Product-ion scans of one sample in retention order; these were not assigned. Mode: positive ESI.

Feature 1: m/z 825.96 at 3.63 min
[263.89,26];
[265.90,35];
[283.00,50];
[335.91,28];
[337.91,40];
[372.74,33];
[375.96,34];
[449.90,29];
[469.92,31];
[470.93,47];
[471.92,35];
[472.00,36];
[478.30,39];
[484.79,31];
[503.96,26];
[508.93,43];
[523.26,45];
[559.92,32];
[580.74,47];
[581.93,68];
[581.98,27];
[582.94,34];
[582.98,47];
[583.93,31];
[600.61,34];
[616.71,39];
[636.75,43];
[665.99,35];
[690.02,37];
[712.06,38];
[723.30,32];
[738.67,32];
[740.81,33];
[793.52,36];
[825.96,100];
[826.18,27]

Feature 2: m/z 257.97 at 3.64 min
[112.83,27];
[115.97,27];
[120.95,37];
[131.98,34];
[133.98,48];
[138.95,25];
[144.09,35];
[145.05,40];
[152.12,28];
[155.67,39];
[170.91,32];
[174.99,37];
[176.93,27];
[186.94,34];
[198.93,47];
[199.92,29];
[207.70,24];
[210.91,36];
[211.02,26];
[212.94,27];
[213.93,35];
[215.99,28];
[216.94,100];
[217.93,26];
[218.93,25];
[221.93,33];
[231.94,31];
[232.43,42];
[234.95,89];
[235.96,25];
[236.95,24];
[239.15,29];
[242.91,27];
[252.94,33];
[252.95,32];
[253.94,31]

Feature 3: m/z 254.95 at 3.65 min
[58.67,23];
[64.07,16];
[66.92,16];
[76.84,28];
[96.94,16];
[106.99,23];
[110.11,22];
[125.37,17];
[127.03,19];
[150.92,24];
[156.97,19];
[158.94,20];
[162.93,26];
[165.90,19];
[178.93,21];
[180.50,19];
[180.92,27];
[183.91,20];
[185.90,23];
[194.92,24];
[198.89,17];
[198.93,40];
[199.93,16];
[204.68,19];
[209.01,18];
[214.96,20];
[216.94,45];
[218.95,34];
[222.44,20];
[224.91,27];
[230.95,24];
[232.92,16];
[234.95,100];
[240.93,18];
[249.95,29];
[252.96,43]

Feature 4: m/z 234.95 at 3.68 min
[55.21,25];
[79.61,28];
[98.87,35];
[103.11,32];
[104.96,25];
[105.96,36];
[107.47,32];
[116.90,25];
[116.93,27];
[134.95,35];
[138.97,25];
[150.90,26];
[155.92,30];
[156.95,28];
[162.93,32];
[169.93,28];
[170.33,26];
[176.98,28];
[178.93,34];
[180.92,37];
[182.92,26];
[183.97,36];
[184.95,31];
[186.93,27];
[188.10,24];
[192.44,34];
[193.94,27];
[194.94,30];
[202.95,32];
[208.92,33];
[213.43,28];
[214.91,25];
[216.66,25];
[218.94,36];
[232.92,27];
[234.95,100]

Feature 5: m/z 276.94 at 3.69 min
[55.74,42];
[102.10,27];
[102.37,27];
[113.85,28];
[116.93,27];
[132.63,31];
[134.95,28];
[138.97,29];
[152.95,44];
[154.95,23];
[170.96,28];
[189.04,24];
[189.99,33];
[194.91,32];
[194.91,24];
[194.92,32];
[195.92,28];
[198.88,27];
[198.93,76];
[201.92,40];
[205.05,37];
[213.91,27];
[216.95,34];
[217.94,25];
[226.94,28];
[229.92,31];
[230.89,24];
[230.95,25];
[234.95,100];
[237.18,26];
[247.08,32];
[248.94,31];
[252.95,24];
[253.93,32];
[259.86,31];
[275.14,27]

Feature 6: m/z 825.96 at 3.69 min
[123.90,27];
[202.90,30];
[246.89,27];
[309.88,22];
[310.89,18];
[329.98,22];
[394.97,22];
[458.03,23];
[467.91,23];
[471.94,45];
[474.90,30];
[487.84,24];
[537.27,27];
[545.02,27];
[547.28,41];
[561.93,30];
[578.72,35];
[579.92,20];
[581.93,25];
[582.90,18];
[582.95,25];
[583.94,26];
[601.93,25];
[612.69,24];
[648.73,21];
[649.89,20];
[660.75,20];
[693.93,23];
[694.05,21];
[695.94,20];
[708.02,37];
[710.71,33];
[797.11,20];
[823.05,23];
[825.96,100];
[826.08,25]

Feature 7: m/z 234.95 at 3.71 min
[54.90,32];
[80.38,38];
[116.93,37];
[132.90,41];
[133.98,48];
[140.96,40];
[141.63,29];
[142.99,98];
[144.49,55];
[156.98,40];
[166.96,41];
[168.93,45];
[170.92,47];
[173.93,55];
[174.99,73];
[177.90,40];
[178.94,56];
[180.92,74];
[181.11,42];
[181.19,30];
[182.91,27];
[184.97,38];
[186.94,28];
[193.11,33];
[194.96,88];
[196.99,23];
[197.94,31];
[198.93,100];
[200.93,31];
[210.93,33];
[213.93,43];
[216.82,46];
[216.94,37];
[218.94,24];
[232.96,45];
[234.95,72]

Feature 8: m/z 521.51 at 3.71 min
[95.01,65];
[119.53,49];
[145.90,53];
[150.96,49];
[166.03,52];
[170.74,76];
[170.97,100];
[176.00,52];
[186.03,54];
[211.95,56];
[247.93,51];
[249.92,51];
[259.92,53];
[277.04,56];
[280.95,75];
[283.48,49];
[283.98,66];
[292.47,62];
[302.47,55];
[304.93,67];
[312.46,71];
[339.47,65];
[339.93,51];
[342.22,61];
[342.93,65];
[351.90,61];
[361.02,55];
[362.37,69];
[370.84,52];
[386.47,61];
[392.83,59];
[395.48,61];
[413.95,51];
[451.98,52];
[454.96,52];
[463.00,60]

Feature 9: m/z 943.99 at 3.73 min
[135.03,2];
[273.14,24];
[295.91,20];
[357.94,18];
[418.14,12];
[424.47,20];
[496.29,7];
[498.53,16];
[504.39,4];
[516.49,24];
[537.73,12];
[564.77,19];
[595.76,19];
[633.49,28];
[639.90,15];
[657.95,11];
[676.97,13];
[723.75,10];
[777.68,20];
[823.82,20];
[839.61,17];
[845.95,11];
[891.58,8];
[901.99,12];
[910.90,4];
[943.98,100]

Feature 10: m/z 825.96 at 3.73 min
[245.89,26];
[247.31,25];
[247.90,15];
[266.92,17];
[267.88,19];
[321.94,22];
[337.90,35];
[338.88,21];
[343.37,17];
[359.91,22];
[360.91,13];
[388.94,20];
[469.90,17];
[469.95,25];
[528.79,19];
[538.86,15];
[540.81,15];
[565.97,14];
[581.94,21];
[582.01,24];
[594.92,19];
[649.84,15];
[655.10,16];
[672.68,19];
[679.09,25];
[686.70,18];
[693.94,22];
[693.98,20];
[702.67,20];
[707.20,15];
[711.94,20];
[713.73,25];
[726.64,14];
[825.96,100];
[826.02,38];
[826.17,15]

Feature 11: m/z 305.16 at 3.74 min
[92.29,24];
[119.11,38];
[155.92,38];
[168.98,42];
[172.86,29];
[208.96,30];
[209.87,33];
[215.88,47];
[215.95,57];
[216.60,51];
[216.94,38];
[219.92,19];
[227.89,11];
[231.93,29];
[233.91,45];
[237.89,31];
[245.89,46];
[245.92,48];
[249.94,38];
[253.07,37];
[263.91,100];
[264.92,31];
[291.40,41];
[305.16,23]

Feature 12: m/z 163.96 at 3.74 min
[106.96,36];
[113.99,39];
[115.97,100];
[117.07,16];
[124.08,23];
[124.98,42];
[125.47,35];
[125.98,33];
[128.00,16];
[133.95,23];
[133.99,43];
[134.94,34];
[143.05,14];
[152.96,68];
[156.97,43]

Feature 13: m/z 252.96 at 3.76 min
[55.32,17];
[68.43,21];
[101.95,22];
[112.92,17];
[130.94,18];
[133.99,17];
[137.85,24];
[138.61,15];
[150.92,18];
[159.52,15];
[178.99,24];
[182.93,18];
[186.22,20];
[190.95,18];
[198.92,43];
[198.94,28];
[199.92,15];
[199.95,22];
[200.91,23];
[205.91,17];
[208.93,18];
[212.07,22];
[216.73,18];
[216.94,59];
[216.97,26];
[217.96,18];
[221.93,21];
[232.97,19];
[234.52,15];
[234.95,100];
[235.00,15];
[235.94,19];
[236.95,24];
[238.87,21];
[239.94,27];
[252.95,22]

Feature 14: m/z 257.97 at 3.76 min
[65.81,41];
[71.61,29];
[83.19,33];
[103.62,43];
[113.46,27];
[132.99,36];
[134.99,41];
[136.98,34];
[145.10,39];
[153.95,38];
[155.76,34];
[173.94,29];
[174.98,24];
[179.92,13];
[180.02,27];
[189.80,22];
[197.14,26];
[198.93,76];
[199.39,19];
[199.91,27];
[199.97,22];
[200.40,18];
[200.92,44];
[200.95,41];
[210.95,10];
[216.93,26];
[217.94,32];
[218.92,65];
[225.41,36];
[234.95,93];
[236.95,100];
[238.50,16];
[252.95,32];
[254.87,14];
[254.95,35]

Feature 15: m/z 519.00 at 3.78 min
[87.48,40];
[95.01,45];
[117.90,38];
[150.97,100];
[155.98,35];
[177.98,34];
[212.92,37];
[226.47,41];
[248.91,34];
[283.47,39];
[295.94,43];
[319.93,41];
[320.48,48];
[321.94,56];
[321.97,47];
[330.49,43];
[339.32,57];
[339.48,38];
[339.94,41];
[342.91,41];
[345.36,37];
[348.49,66];
[349.48,40];
[349.99,42];
[363.05,48];
[368.45,37];
[386.48,37];
[395.33,45];
[395.99,39];
[402.81,35];
[433.94,41];
[453.94,48];
[454.93,37];
[461.79,41];
[466.82,45];
[498.82,42]

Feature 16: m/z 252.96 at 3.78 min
[62.34,19];
[69.94,19];
[75.78,13];
[91.23,24];
[109.71,12];
[111.08,16];
[118.93,16];
[128.07,22];
[136.93,12];
[146.92,20];
[159.11,14];
[160.91,16];
[165.90,15];
[175.44,17];
[177.04,22];
[181.04,15];
[182.43,15];
[183.91,20];
[186.41,16];
[186.93,41];
[192.94,16];
[198.93,61];
[200.95,19];
[208.93,16];
[212.95,16];
[215.04,13];
[216.94,34];
[219.93,17];
[228.91,22];
[231.93,22];
[234.95,91];
[235.94,33];
[239.95,23];
[248.93,17];
[250.44,17];
[252.96,100]

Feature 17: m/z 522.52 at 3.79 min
[58.04,66];
[102.44,60];
[108.04,66];
[149.95,59];
[150.96,100];
[155.00,62];
[183.14,75];
[206.74,68];
[229.91,59];
[245.95,60];
[249.90,76];
[256.96,75];
[258.82,60];
[263.42,87];
[273.51,65];
[284.98,69];
[286.08,59];
[292.48,82];
[302.53,99];
[312.47,96];
[312.49,62];
[329.47,85];
[329.84,60];
[339.47,69];
[339.93,81];
[348.49,69];
[377.90,72];
[411.29,60];
[418.86,65];
[451.97,62];
[453.97,90];
[454.95,72];
[454.99,87];
[460.24,79];
[473.96,66];
[517.38,63]

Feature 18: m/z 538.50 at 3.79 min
[95.62,43];
[175.99,52];
[189.00,46];
[239.07,46];
[246.91,43];
[257.46,61];
[292.97,59];
[301.94,39];
[302.46,41];
[312.45,44];
[320.46,42];
[320.54,42];
[324.34,66];
[329.41,53];
[329.46,63];
[330.48,44];
[337.94,50];
[339.47,60];
[342.91,39];
[348.49,100];
[348.89,55];
[350.93,39];
[368.48,52];
[389.99,45];
[395.54,48];
[401.00,48];
[413.96,42];
[417.33,42];
[421.82,40];
[424.48,40];
[426.43,41];
[431.92,41];
[433.93,41];
[439.29,42];
[442.48,46];
[460.49,45]

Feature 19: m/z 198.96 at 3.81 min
[55.27,17];
[67.74,22];
[87.86,14];
[97.84,26];
[107.06,28];
[108.94,26];
[116.92,21];
[116.98,25];
[120.95,48];
[122.95,26];
[131.09,23];
[134.31,17];
[134.87,30];
[134.94,43];
[137.42,21];
[138.96,76];
[139.06,19];
[139.96,21];
[140.96,18];
[141.96,18];
[149.01,20];
[152.95,18];
[154.27,24];
[156.97,100];
[158.97,60];
[159.96,22];
[159.98,22];
[161.14,17];
[166.96,15];
[174.84,14];
[174.98,73];
[175.97,22];
[175.99,14];
[176.98,80];
[177.98,16];
[194.90,27]

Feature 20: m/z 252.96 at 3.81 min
[46.19,27];
[105.68,35];
[112.95,30];
[114.40,23];
[118.95,31];
[118.99,30];
[120.95,36];
[131.98,26];
[140.03,28];
[147.00,25];
[174.98,25];
[176.95,27];
[180.92,48];
[181.91,36];
[186.94,27];
[193.57,35];
[195.95,27];
[198.93,72];
[199.92,28];
[200.86,34];
[200.94,43];
[204.13,35];
[207.95,37];
[208.92,55];
[209.02,23];
[216.94,84];
[217.57,25];
[217.94,44];
[218.40,36];
[218.93,50];
[234.94,100];
[235.95,28];
[236.95,75];
[248.93,31];
[250.89,23];
[252.96,26]

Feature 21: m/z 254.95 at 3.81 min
[52.21,16];
[59.50,10];
[77.58,10];
[94.04,16];
[109.03,14];
[134.94,14];
[160.96,12];
[167.92,14];
[168.92,11];
[174.70,12];
[174.99,13];
[180.91,22];
[183.00,11];
[190.94,10];
[194.90,15];
[198.93,31];
[200.91,11];
[200.94,10];
[204.94,10];
[216.94,35];
[217.70,15];
[217.93,10];
[217.95,11];
[218.94,11];
[221.91,11];
[224.42,12];
[225.74,10];
[234.95,100];
[235.17,11];
[236.95,11];
[237.94,13];
[249.43,10];
[250.93,14];
[251.91,10];
[252.96,28];
[254.94,10]

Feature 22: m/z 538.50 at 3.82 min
[175.99,78];
[235.48,82];
[243.95,62];
[256.99,74];
[283.47,87];
[294.99,84];
[302.40,72];
[303.98,71];
[312.47,62];
[312.96,74];
[321.91,60];
[329.46,66];
[330.97,60];
[331.01,71];
[331.68,62];
[339.47,68];
[339.50,79];
[339.98,65];
[348.48,78];
[366.47,65];
[368.48,94];
[370.87,71];
[386.49,63];
[387.88,68];
[393.32,99];
[395.48,100];
[397.90,60];
[413.90,65];
[433.95,72];
[433.99,65];
[441.82,68];
[450.43,62];
[451.49,65];
[454.00,69];
[456.93,75];
[493.80,66]

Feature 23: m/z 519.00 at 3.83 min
[92.03,41];
[93.02,32];
[95.01,31];
[135.97,33];
[177.99,38];
[190.95,31];
[229.93,70];
[235.47,34];
[236.96,36];
[238.45,32];
[247.93,70];
[265.02,63];
[267.00,36];
[267.77,41];
[267.97,32];
[268.92,36];
[271.52,31];
[292.84,33];
[312.47,33];
[318.98,33];
[320.69,35];
[321.48,32];
[328.90,38];
[330.47,47];
[339.48,89];
[342.92,52];
[364.87,35];
[375.82,38];
[384.85,31];
[386.50,37];
[399.51,31];
[429.31,34];
[453.95,100];
[454.94,50];
[455.94,40];
[516.25,34]

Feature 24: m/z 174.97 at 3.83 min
[50.78,19];
[58.68,28];
[98.80,11];
[100.95,5];
[106.99,15];
[116.47,68];
[116.93,17];
[120.94,22];
[122.95,18];
[124.97,25];
[125.00,11];
[133.98,26];
[134.95,24];
[136.95,22];
[138.95,100];
[138.97,29];
[138.99,33];
[140.96,41];
[141.02,22];
[148.40,6];
[156.57,25];
[156.97,55];
[157.14,5];
[157.97,29];
[158.78,25];
[159.11,11];
[170.96,27];
[172.97,30];
[174.97,91]

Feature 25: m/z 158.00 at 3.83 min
[48.59,17];
[48.80,6];
[56.09,11];
[88.95,25];
[97.96,24];
[106.96,42];
[107.46,28];
[110.97,22];
[115.97,18];
[116.47,19];
[116.93,26];
[120.94,22];
[124.97,24];
[125.09,20];
[126.49,20];
[126.89,28];
[133.98,100];
[134.26,11];
[134.95,38];
[138.94,16];
[142.99,42];
[143.01,20];
[152.95,26];
[154.91,14]

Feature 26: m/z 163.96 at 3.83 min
[59.75,11];
[95.01,37];
[97.96,43];
[104.02,50];
[115.97,41];
[116.93,37];
[123.01,29];
[124.98,62];
[125.18,12];
[128.38,20];
[133.98,100];
[134.48,57];
[134.51,38];
[134.94,30];
[134.98,36];
[136.95,44];
[140.95,33];
[142.80,37];
[142.99,96];
[143.32,26];
[143.59,14];
[156.97,36]

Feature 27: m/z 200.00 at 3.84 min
[45.85,20];
[64.97,17];
[82.17,23];
[92.61,19];
[97.97,23];
[97.99,20];
[101.85,21];
[101.96,16];
[105.39,16];
[109.12,26];
[116.93,26];
[122.95,25];
[123.94,21];
[132.93,12];
[134.02,28];
[134.94,12];
[138.95,21];
[138.96,24];
[138.97,48];
[139.95,19];
[140.96,76];
[144.00,16];
[156.97,65];
[157.96,28];
[158.36,23];
[158.97,100];
[159.44,15];
[163.96,26];
[174.98,35];
[175.98,24];
[176.98,48];
[177.96,21];
[178.98,16];
[184.97,18];
[193.94,28];
[198.16,23]

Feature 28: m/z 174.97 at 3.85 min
[51.71,23];
[88.67,23];
[94.32,20];
[100.58,20];
[100.96,23];
[103.74,22];
[111.08,23];
[112.57,20];
[113.96,21];
[116.97,25];
[117.07,23];
[117.98,27];
[118.95,23];
[120.95,42];
[124.98,27];
[133.08,23];
[133.98,44];
[134.48,23];
[134.94,32];
[138.95,56];
[140.97,19];
[142.99,21];
[143.99,22];
[145.96,22];
[148.95,23];
[149.99,22];
[152.95,22];
[156.80,24];
[156.96,100];
[156.99,36];
[158.96,21];
[163.97,21];
[164.99,30];
[172.96,26];
[174.97,79];
[175.10,23]

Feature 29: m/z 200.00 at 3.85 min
[45.85,28];
[59.25,33];
[66.35,34];
[73.57,33];
[84.03,28];
[84.25,41];
[96.95,26];
[97.94,32];
[98.99,34];
[112.45,30];
[113.60,25];
[116.93,31];
[121.94,26];
[125.00,26];
[130.93,49];
[134.94,40];
[137.87,30];
[138.96,69];
[139.95,27];
[140.96,40];
[143.62,32];
[148.95,44];
[156.96,31];
[156.98,60];
[157.00,32];
[157.99,32];
[158.97,58];
[164.93,38];
[168.97,25];
[172.96,32];
[174.98,100];
[175.01,31];
[175.97,31];
[176.98,37];
[193.98,30];
[194.92,29]

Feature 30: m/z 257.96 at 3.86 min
[59.33,43];
[99.68,25];
[109.19,29];
[121.61,35];
[133.99,31];
[135.90,19];
[154.94,19];
[160.12,24];
[160.29,19];
[168.93,21];
[171.03,23];
[188.05,21];
[193.32,30];
[196.33,23];
[198.92,32];
[199.01,11];
[199.91,26];
[200.92,61];
[209.96,26];
[212.92,28];
[213.94,30];
[215.08,23];
[216.93,39];
[216.95,31];
[222.08,23];
[223.03,28];
[234.95,100];
[235.97,36];
[236.94,42];
[237.92,28];
[237.94,24];
[248.93,24];
[252.93,40];
[252.96,34]

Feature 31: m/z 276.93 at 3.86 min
[54.76,39];
[69.05,38];
[106.50,34];
[116.93,45];
[119.94,34];
[134.94,43];
[141.81,24];
[152.95,41];
[155.93,36];
[157.54,39];
[168.93,29];
[170.97,31];
[183.09,32];
[183.91,27];
[184.06,29];
[185.91,27];
[188.97,34];
[198.93,100];
[212.86,37];
[212.92,31];
[214.92,30];
[216.94,32];
[217.76,31];
[218.90,28];
[219.94,30];
[222.56,37];
[233.53,40];
[234.95,87];
[235.95,26];
[235.97,33];
[236.91,48];
[236.95,48];
[252.96,30];
[261.93,40];
[272.92,32];
[273.88,26]

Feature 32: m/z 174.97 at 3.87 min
[47.08,26];
[56.78,42];
[65.23,38];
[68.52,26];
[76.99,31];
[87.57,36];
[97.96,37];
[101.96,34];
[106.96,36];
[115.97,32];
[116.94,28];
[120.95,57];
[122.95,62];
[124.98,65];
[133.98,27];
[134.51,37];
[134.94,72];
[134.96,49];
[135.95,26];
[136.92,40];
[137.96,42];
[138.95,90];
[140.96,38];
[142.98,39];
[143.17,39];
[147.98,32];
[152.97,32];
[155.06,46];
[155.46,39];
[156.96,88];
[157.96,38];
[158.96,42];
[159.07,32];
[159.97,37];
[164.97,35];
[174.98,100]

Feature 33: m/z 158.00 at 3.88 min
[88.96,39];
[98.40,17];
[106.96,40];
[106.98,47];
[116.93,36];
[120.94,21];
[124.97,40];
[125.05,13];
[133.98,100];
[134.47,40];
[134.94,33];
[135.94,38];
[140.04,11];
[142.98,75];
[146.97,43];
[152.00,34];
[152.97,52]

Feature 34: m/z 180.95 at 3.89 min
[135.95,41];
[136.10,5];
[138.95,41];
[138.96,100];
[141.96,21];
[152.95,47];
[154.99,38];
[157.16,8];
[163.02,39];
[168.92,43]

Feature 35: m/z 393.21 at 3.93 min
[103.93,23];
[137.09,27];
[164.15,18];
[186.93,15];
[208.33,31];
[214.92,25];
[235.08,21];
[248.95,17];
[252.15,15];
[271.93,18];
[272.83,25];
[281.91,11];
[290.92,20];
[301.98,10];
[302.87,32];
[314.83,22];
[318.92,16];
[321.87,5];
[327.00,8];
[327.87,13];
[329.18,21];
[329.62,32];
[336.88,10];
[346.88,21];
[348.91,20];
[351.87,25];
[353.88,22];
[354.87,27];
[370.87,30];
[377.91,21];
[393.21,100]

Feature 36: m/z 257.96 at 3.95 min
[60.90,38];
[66.47,45];
[81.22,35];
[95.70,38];
[107.05,36];
[134.95,59];
[138.97,38];
[140.92,36];
[142.92,38];
[142.99,48];
[150.91,36];
[154.60,56];
[157.90,36];
[159.95,35];
[164.97,47];
[172.97,42];
[180.91,37];
[182.94,46];
[184.92,38];
[186.93,40];
[197.94,38];
[198.93,100];
[201.93,36];
[207.82,52];
[210.43,51];
[210.94,41];
[212.91,36];
[216.93,83];
[218.95,38];
[234.95,67];
[235.93,47];
[236.93,61];
[236.95,33];
[238.94,44];
[252.95,37];
[254.95,52]

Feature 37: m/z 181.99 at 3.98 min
[80.49,7];
[85.26,27];
[101.95,43];
[106.97,45];
[115.97,41];
[120.94,34];
[133.98,62];
[134.94,100];
[138.91,33];
[140.98,26];
[142.99,42];
[151.91,35];
[156.98,33];
[163.97,56];
[170.96,33];
[174.99,29]

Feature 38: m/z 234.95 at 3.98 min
[45.02,21];
[63.03,42];
[73.65,17];
[93.67,30];
[116.91,22];
[120.96,35];
[130.94,27];
[132.90,24];
[149.91,37];
[150.89,34];
[150.91,25];
[158.92,21];
[158.99,30];
[167.91,21];
[168.92,27];
[174.99,29];
[175.74,9];
[180.91,37];
[181.07,18];
[181.10,13];
[181.92,27];
[183.91,6];
[188.02,23];
[189.01,25];
[193.93,37];
[198.94,31];
[199.91,31];
[200.94,31];
[204.31,14];
[204.97,21];
[208.92,31];
[216.94,18];
[218.94,23];
[230.91,19];
[234.96,100]

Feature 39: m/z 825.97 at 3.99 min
[110.09,25];
[245.90,21];
[246.91,22];
[258.96,28];
[263.90,37];
[300.91,27];
[317.39,27];
[327.97,22];
[335.92,26];
[337.91,24];
[338.98,28];
[339.90,21];
[347.58,22];
[355.91,25];
[375.91,21];
[377.90,21];
[449.91,22];
[451.82,21];
[467.94,24];
[488.90,31];
[541.94,26];
[561.92,25];
[561.97,21];
[581.95,20];
[582.93,46];
[583.92,27];
[602.91,21];
[621.47,25];
[685.85,30];
[693.98,25];
[694.02,23];
[697.70,22];
[773.76,29];
[825.86,23];
[825.98,100];
[826.05,28]

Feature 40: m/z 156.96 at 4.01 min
[86.96,26];
[88.95,52];
[96.00,54];
[97.96,56];
[106.96,93];
[115.97,56];
[116.98,34];
[118.93,37];
[119.07,34];
[120.66,9];
[124.32,25];
[124.62,19];
[124.98,100];
[133.98,81];
[134.94,43];
[134.98,54];
[136.94,38];
[142.98,100];
[152.06,37];
[152.96,34];
[153.95,38]

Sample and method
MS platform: maXis
Run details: run type: blank
Data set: ICBG Stuffs Upload
Keywords: proteomics
